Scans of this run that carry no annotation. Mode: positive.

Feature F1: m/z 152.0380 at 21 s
mass/charge	relative abundance
96.0155	504
104.0531	380
110.0081	681
110.0297	106
110.9962	407
111.0130	442
115.0006	398
116.9896	407
119.0195	999
128.9854	451
130.0476	318
130.9980	486
133.0307	300
135.0236	433
135.0606	495
136.0221	469
136.0430	106
137.0266	460
147.0022	354
150.0922	141

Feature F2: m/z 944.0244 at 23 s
mass/charge	relative abundance
84.0831	684
166.0809	561
166.9206	911
178.0639	841
213.0842	631
295.1152	771
327.1534	754
340.1115	561
342.0741	543
403.7594	771
404.6556	193
420.1903	631
476.8008	596
480.0131	368
481.0295	614
528.0234	543
555.2170	631
556.1459	614
561.9287	491
597.0056	666
647.9164	526
665.9315	649
680.1342	456
697.8367	561
713.9044	649
736.1144	999
776.6616	754
781.0102	456
784.5402	578
799.6850	508
814.3327	245
814.6564	999
830.1909	438
835.7104	491
908.4262	999

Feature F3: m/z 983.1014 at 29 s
mass/charge	relative abundance
120.0815	314
203.1460	161
271.1090	330
284.9854	121
359.9434	266
374.4259	234
434.9507	258
450.2273	201
472.9027	306
479.5428	411
515.9527	153
579.1410	290
582.4503	226
625.8403	306
627.0057	242
633.7711	266
724.9864	354
731.5544	548
747.0623	258
750.3948	298
759.5374	177
779.0268	226
784.0450	169
789.9852	330
798.5719	129
800.5640	81
863.7996	282
913.0515	306
922.0149	999
923.0126	234
923.9741	81
927.8558	226
945.0137	282
964.0273	250
970.1976	266
979.2438	250

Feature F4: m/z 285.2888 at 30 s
mass/charge	relative abundance
121.0319	453
156.9766	593
158.8873	343
173.0306	593
174.9916	640
178.9228	656
183.1130	718
192.9967	531
195.0007	656
199.0399	406
201.9479	640
213.1714	765
215.0555	702
215.9992	468
230.0187	515
239.1717	624
256.2231	94
265.0840	406
266.1057	390
269.1572	999

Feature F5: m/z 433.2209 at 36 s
mass/charge	relative abundance
116.1109	376
122.9883	38
150.9591	360
159.0905	436
187.9296	330
188.0744	240
192.0055	240
197.0934	421
205.0950	999
220.9999	406
281.1416	368
289.2746	255
303.0342	278
307.2370	300
353.2316	278
389.2056	195
417.0757	225
431.2893	248

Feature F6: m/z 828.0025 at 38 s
mass/charge	relative abundance
182.1260	436
245.8999	545
247.9012	890
263.9190	835
265.8979	999
266.8788	545
275.9172	272
334.8289	545
367.7971	91
413.2599	218
469.9209	726
480.0394	636
521.0502	508
579.9262	508
611.2541	272
668.9084	871
693.9625	708
694.9379	399
776.6507	636
778.4597	726
825.9666	926

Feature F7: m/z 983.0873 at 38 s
mass/charge	relative abundance
200.0406	203
301.9300	146
463.7550	174
466.9748	184
470.8402	137
518.9355	245
541.9843	189
567.1442	189
605.9323	184
610.7425	174
637.4790	151
655.8276	198
658.8839	207
667.5966	146
676.9462	236
679.8800	165
761.5729	193
772.8397	174
786.0405	212
788.0281	118
788.9669	160
796.4357	226
831.9868	155
843.8478	236
850.5381	189
859.0911	189
897.1313	155
897.8527	170
911.1276	127
920.9755	141
922.0181	999
922.1414	203
922.9937	254
943.9885	170
959.9713	240
960.0823	141

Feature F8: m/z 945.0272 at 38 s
mass/charge	relative abundance
224.1588	578
314.1648	350
317.1135	684
366.8208	911
394.0416	175
395.1445	368
423.9969	666
489.3055	88
533.0015	508
555.0015	491
555.8504	596
558.8337	578
574.0990	105
634.8732	543
649.8125	456
660.0287	631
662.8436	526
699.5043	999
763.9252	543
783.5931	526
787.0898	701
802.7675	368
862.9977	175
865.9291	631
907.2932	736
920.5769	385

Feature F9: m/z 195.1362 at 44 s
mass/charge	relative abundance
116.0744	884
131.0025	638
135.9965	426
143.1098	164
151.0813	835
154.9758	573
155.9584	540
164.0355	999
177.0059	671
180.0051	409

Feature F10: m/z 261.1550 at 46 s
mass/charge	relative abundance
98.9746	638
115.8365	416
132.1046	736
135.0813	500
152.1079	624
174.9994	167
197.1295	264
197.9434	361
215.1429	652
221.0441	541
223.0606	402
225.1162	527
230.0517	680
242.1506	500
243.1302	708
244.1107	999
244.9863	319
245.1171	736
259.2164	458

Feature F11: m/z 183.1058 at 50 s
mass/charge	relative abundance
80.9916	78
96.9733	261
97.9705	250
112.9525	189
113.9636	211
120.0333	266
121.0953	250
125.9924	316
139.1147	189
140.9681	233
141.9606	999
152.1496	33
159.9727	244
166.9591	244
167.1134	261
174.0529	250
176.1332	194

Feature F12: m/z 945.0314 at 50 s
mass/charge	relative abundance
561.1268	744
562.7969	786
591.1556	128
633.4647	361
685.9435	212
748.0461	744
749.2767	255
788.0500	999
854.8961	467
887.7852	637
920.8843	574
927.1151	489

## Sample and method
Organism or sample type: Homo sapiens
Instrument: maXis
Preparation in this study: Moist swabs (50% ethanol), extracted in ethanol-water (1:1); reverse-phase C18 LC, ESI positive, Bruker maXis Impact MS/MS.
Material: skin swab
Method: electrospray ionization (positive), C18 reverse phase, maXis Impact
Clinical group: healthy
Extract: ethanol-water (1:1)
Study: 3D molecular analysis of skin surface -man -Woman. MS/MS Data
